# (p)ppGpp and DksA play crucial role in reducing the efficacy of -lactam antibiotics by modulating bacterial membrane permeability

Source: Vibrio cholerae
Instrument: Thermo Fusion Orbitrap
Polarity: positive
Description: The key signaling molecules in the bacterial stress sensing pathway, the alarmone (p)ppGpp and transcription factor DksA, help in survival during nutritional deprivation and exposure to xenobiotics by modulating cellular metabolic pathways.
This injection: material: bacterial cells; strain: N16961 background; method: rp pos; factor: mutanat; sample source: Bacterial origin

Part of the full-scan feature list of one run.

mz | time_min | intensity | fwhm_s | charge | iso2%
695.353 | 10.71 | 1.0e4 | 16 | - | -
685.712 | 10.71 | 1.0e4 | 16 | - | -
531.408 | 10.74 | 4.8e4 | 16 | 1 | -
228.196 | 10.74 | 3.2e4 | 9 | - | -
312.326 | 10.74 | 2.8e4 | 12 | - | -
523.361 | 10.74 | 1.0e4 | 9 | - | -
397.272 | 10.77 | 4.8e4 | 7 | - | -
543.885 | 10.77 | 4.3e4 | 7 | - | -
595.585 | 10.77 | 3.9e4 | 36 | - | -
323.219 | 10.77 | 3.8e4 | 7 | - | -
440.277 | 10.77 | 2.9e4 | 9 | - | -
275.201 | 10.77 | 2.8e4 | 14 | - | -
267.268 | 10.77 | 1.1e4 | 7 | - | -
730.502 | 10.77 | 8.9e3 | 12 | - | -
438.503 | 10.80 | 4.4e4 | 14 | 1 | -
399.272 | 10.80 | 2.1e4 | 14 | - | -
237.221 | 10.80 | 1.1e4 | 14 | - | -
698.499 | 10.83 | 4.0e4 | 18 | 1 | -
758.569 | 10.83 | 3.5e4 | 54 | - | -
409.329 | 10.83 | 2.7e4 | 9 | - | -
648.469 | 10.83 | 2.1e4 | 57 | - | -
763.523 | 10.83 | 1.8e4 | 16 | - | -
391.225 | 10.83 | 1.6e4 | 16 | - | -
265.253 | 10.83 | 1.4e4 | 7 | - | -
392.256 | 10.83 | 1.1e4 | 27 | - | -
89.060 | 10.83 | 8.2e3 | 9 | - | -
200.201 | 10.86 | 4.1e4 | 5 | - | -
736.842 | 10.86 | 1.7e4 | 23 | - | -
695.464 | 10.86 | 1.5e4 | 18 | - | -
709.982 | 10.86 | 1.5e4 | 36 | 2 | -
130.159 | 10.86 | 8.8e3 | 12 | - | -
94.065 | 10.86 | 8.5e3 | 18 | - | -
458.348 | 10.89 | 4.9e4 | 9 | - | -
282.279 | 10.89 | 4.0e4 | 9 | - | -
414.321 | 10.89 | 3.5e4 | 7 | - | -
350.267 | 10.89 | 2.2e4 | 7 | - | -
438.787 | 10.89 | 2.1e4 | 11 | - | -
703.454 | 10.89 | 1.8e4 | 16 | 1 | -
136.022 | 10.89 | 1.1e4 | 36 | - | -
462.147 | 10.89 | 1.0e4 | 34 | - | -
281.048 | 10.89 | 7.7e3 | 12 | - | -
608.429 | 10.92 | 4.7e4 | 9 | 1 | -
466.293 | 10.92 | 4.6e4 | 7 | - | -
727.460 | 10.92 | 4.1e4 | 7 | 1 | -
485.347 | 10.92 | 2.4e4 | 7 | - | -
529.374 | 10.92 | 2.3e4 | 7 | - | -
358.701 | 10.92 | 2.2e4 | 11 | - | -
360.324 | 10.92 | 2.0e4 | 9 | - | -
617.426 | 10.92 | 2.0e4 | 7 | - | -
487.324 | 10.92 | 1.3e4 | 7 | - | -
127.035 | 10.92 | 1.2e4 | 82 | - | -
721.832 | 10.92 | 1.2e4 | 12 | 3 | -
759.448 | 10.92 | 1.1e4 | 12 | - | -
687.478 | 10.92 | 9.1e3 | 11 | - | -
342.726 | 10.95 | 4.2e4 | 12 | 2 | -
752.520 | 10.95 | 1.7e4 | 32 | - | -
735.191 | 10.95 | 1.2e4 | 23 | - | -
521.457 | 10.97 | 3.6e4 | 16 | 1 | -
621.387 | 10.97 | 2.8e4 | 7 | - | -
186.004 | 10.97 | 2.5e4 | 14 | - | -
616.500 | 10.97 | 2.4e4 | 34 | - | -
373.763 | 10.97 | 2.1e4 | 14 | 2 | -
429.198 | 10.97 | 2.1e4 | 7 | - | -
445.171 | 10.97 | 2.1e4 | 9 | - | -
168.980 | 10.97 | 2.0e4 | 99 | - | -
344.225 | 10.97 | 2.0e4 | 9 | - | -
567.498 | 10.97 | 1.4e4 | 36 | - | -
283.203 | 10.97 | 1.1e4 | 9 | - | -
107.070 | 10.97 | 9.3e3 | 16 | - | -
450.319 | 11.00 | 4.9e4 | 5 | - | -
376.174 | 11.00 | 4.5e4 | 11 | - | -
407.337 | 11.00 | 4.1e4 | 12 | - | -
363.310 | 11.00 | 3.8e4 | 21 | - | -
608.392 | 11.00 | 3.8e4 | 7 | - | -
380.337 | 11.00 | 3.6e4 | 9 | - | -
606.377 | 11.00 | 3.4e4 | 9 | 1 | -
776.573 | 11.00 | 1.7e4 | 11 | - | -
369.750 | 11.00 | 1.1e4 | 12 | - | -
583.442 | 11.03 | 4.4e4 | 9 | - | -
693.478 | 11.03 | 4.1e4 | 11 | 1 | -
627.468 | 11.03 | 2.9e4 | 11 | - | -
544.892 | 11.03 | 2.9e4 | 11 | - | -
529.869 | 11.03 | 2.8e4 | 7 | - | -
737.502 | 11.03 | 2.1e4 | 9 | - | -
661.480 | 11.03 | 1.0e4 | 19 | - | -
614.572 | 11.06 | 3.1e4 | 7 | - | -
613.420 | 11.06 | 2.5e4 | 5 | - | -
671.495 | 11.06 | 1.9e4 | 11 | - | -
447.261 | 11.06 | 1.2e4 | 7 | - | -
605.551 | 11.06 | 9.8e3 | 32 | - | -
90.055 | 11.06 | 9.5e3 | 11 | - | -
352.321 | 11.09 | 4.5e4 | 9 | - | -
642.603 | 11.09 | 4.4e4 | 9 | - | -
785.599 | 11.09 | 4.4e4 | 7 | 1 | -
724.045 | 11.09 | 3.5e4 | 7 | 2 | -
435.306 | 11.09 | 3.4e4 | 7 | - | -
463.236 | 11.09 | 2.9e4 | 9 | - | -
369.300 | 11.09 | 2.8e4 | 7 | - | -
895.703 | 11.09 | 2.8e4 | 9 | - | -
772.585 | 11.09 | 2.7e4 | 32 | 1 | -
446.384 | 11.09 | 2.7e4 | 7 | - | -
709.525 | 11.09 | 2.6e4 | 7 | - | -
457.245 | 11.09 | 2.1e4 | 7 | - | -
467.234 | 11.09 | 1.6e4 | 7 | - | -
372.293 | 11.09 | 1.6e4 | 18 | - | -
259.066 | 11.09 | 8.6e3 | 23 | - | -
458.232 | 11.12 | 2.0e4 | 7 | - | -
624.630 | 11.12 | 1.2e4 | 28 | - | -
467.102 | 11.12 | 9.4e3 | 12 | - | -
298.310 | 11.16 | 5.0e4 | 7 | - | -
319.284 | 11.16 | 3.7e4 | 12 | - | -
336.311 | 11.16 | 3.4e4 | 9 | - | -
528.499 | 11.16 | 2.7e4 | 11 | - | -
623.617 | 11.16 | 2.3e4 | 32 | - | -
593.514 | 11.16 | 1.6e4 | 34 | - | -
321.315 | 11.16 | 1.5e4 | 7 | - | -
556.893 | 11.16 | 1.4e4 | 9 | - | -
588.501 | 11.16 | 9.9e3 | 28 | - | -
279.093 | 11.16 | 8.7e3 | 39 | - | -
680.487 | 11.18 | 3.6e4 | 7 | - | -
462.298 | 11.21 | 4.7e4 | 5 | - | -
339.289 | 11.21 | 2.9e4 | 23 | - | -
414.358 | 11.21 | 2.7e4 | 9 | - | -
313.177 | 11.21 | 2.3e4 | 9 | - | -
522.356 | 11.21 | 2.1e4 | 9 | - | -
273.221 | 11.21 | 1.2e4 | 39 | - | -
343.295 | 11.21 | 7.6e3 | 16 | - | -
658.441 | 11.24 | 2.1e4 | 14 | 1 | -
283.203 | 11.24 | 2.0e4 | 9 | - | -
115.075 | 11.24 | 7.6e3 | 25 | - | -
130.963 | 11.24 | 7.3e3 | 7 | - | -
622.613 | 11.27 | 4.8e4 | 36 | - | -
337.707 | 11.27 | 1.8e4 | 11 | - | -
690.278 | 11.27 | 1.5e4 | 25 | - | -
728.465 | 11.27 | 1.2e4 | 23 | - | -
678.471 | 11.30 | 5.0e4 | 11 | 1 | -
584.436 | 11.30 | 3.5e4 | 7 | - | -
540.411 | 11.30 | 3.5e4 | 7 | - | -
751.518 | 11.30 | 2.5e4 | 11 | - | -
690.731 | 11.30 | 2.0e4 | 21 | - | -
327.253 | 11.30 | 1.4e4 | 7 | - | -
677.497 | 11.30 | 1.1e4 | 30 | - | -
790.431 | 11.30 | 1.0e4 | 21 | - | -
437.360 | 11.30 | 6.8e3 | 7 | - | -
449.266 | 11.33 | 4.4e4 | 9 | - | -
702.535 | 11.33 | 4.3e4 | 11 | 1 | -
701.492 | 11.33 | 4.0e4 | 16 | 2 | -
597.457 | 11.33 | 3.9e4 | 11 | 1 | -
707.490 | 11.33 | 3.9e4 | 12 | 1 | -
363.196 | 11.33 | 3.8e4 | 14 | - | -
457.314 | 11.33 | 3.7e4 | 7 | - | -
501.340 | 11.33 | 3.7e4 | 9 | - | -
717.467 | 11.33 | 3.5e4 | 16 | 2 | -
496.384 | 11.33 | 3.4e4 | 7 | - | -
355.282 | 11.33 | 3.3e4 | 11 | - | -
452.358 | 11.33 | 3.1e4 | 7 | - | -
641.483 | 11.33 | 2.6e4 | 11 | - | -
545.365 | 11.33 | 2.4e4 | 7 | - | -
685.711 | 11.33 | 2.2e4 | 14 | - | -
695.353 | 11.33 | 2.2e4 | 14 | - | -
369.336 | 11.33 | 1.8e4 | 7 | - | -
385.178 | 11.33 | 1.5e4 | 16 | - | -
685.509 | 11.33 | 1.3e4 | 9 | - | -
790.587 | 11.33 | 1.2e4 | 7 | - | -
333.300 | 11.33 | 1.1e4 | 26 | - | -
696.368 | 11.33 | 1.0e4 | 14 | - | -
686.703 | 11.33 | 9.8e3 | 14 | - | -
428.802 | 11.33 | 8.0e3 | 7 | - | -
291.196 | 11.36 | 3.9e4 | 9 | - | -
413.287 | 11.36 | 3.3e4 | 9 | - | -
408.332 | 11.36 | 2.9e4 | 7 | - | -
179.070 | 11.36 | 2.2e4 | 14 | - | -
710.985 | 11.36 | 1.6e4 | 23 | - | -
350.326 | 11.36 | 1.4e4 | 9 | - | -
358.241 | 11.36 | 1.4e4 | 16 | - | -
586.467 | 11.36 | 1.3e4 | 7 | - | -
151.045 | 11.36 | 1.0e4 | 25 | - | -
369.261 | 11.39 | 2.8e4 | 11 | - | -
537.211 | 11.39 | 1.1e4 | 11 | - | -
523.601 | 11.39 | 7.7e3 | 23 | - | -
378.335 | 11.42 | 2.8e4 | 7 | - | -
410.472 | 11.42 | 2.2e4 | 9 | - | -
356.316 | 11.42 | 1.8e4 | 9 | - | -
690.293 | 11.42 | 1.8e4 | 16 | - | -
357.740 | 11.42 | 1.6e4 | 21 | - | -
472.835 | 11.42 | 1.3e4 | 25 | - | -
285.221 | 11.42 | 1.2e4 | 23 | - | -
366.727 | 11.42 | 1.1e4 | 23 | - | -
540.389 | 11.42 | 9.8e3 | 12 | - | -
498.488 | 11.45 | 3.4e4 | 12 | - | -
351.251 | 11.45 | 1.2e4 | 7 | - | -
522.382 | 11.48 | 2.8e4 | 5 | - | -
373.218 | 11.48 | 2.5e4 | 25 | 2 | -
653.442 | 11.48 | 1.5e4 | 12 | - | -
702.993 | 11.48 | 1.1e4 | 16 | - | -
675.423 | 11.51 | 4.9e4 | 16 | 1 | -
706.502 | 11.51 | 4.1e4 | 18 | 1 | -
467.244 | 11.51 | 2.8e4 | 11 | - | -
368.425 | 11.51 | 2.4e4 | 16 | - | -
522.597 | 11.51 | 1.8e4 | 34 | - | -
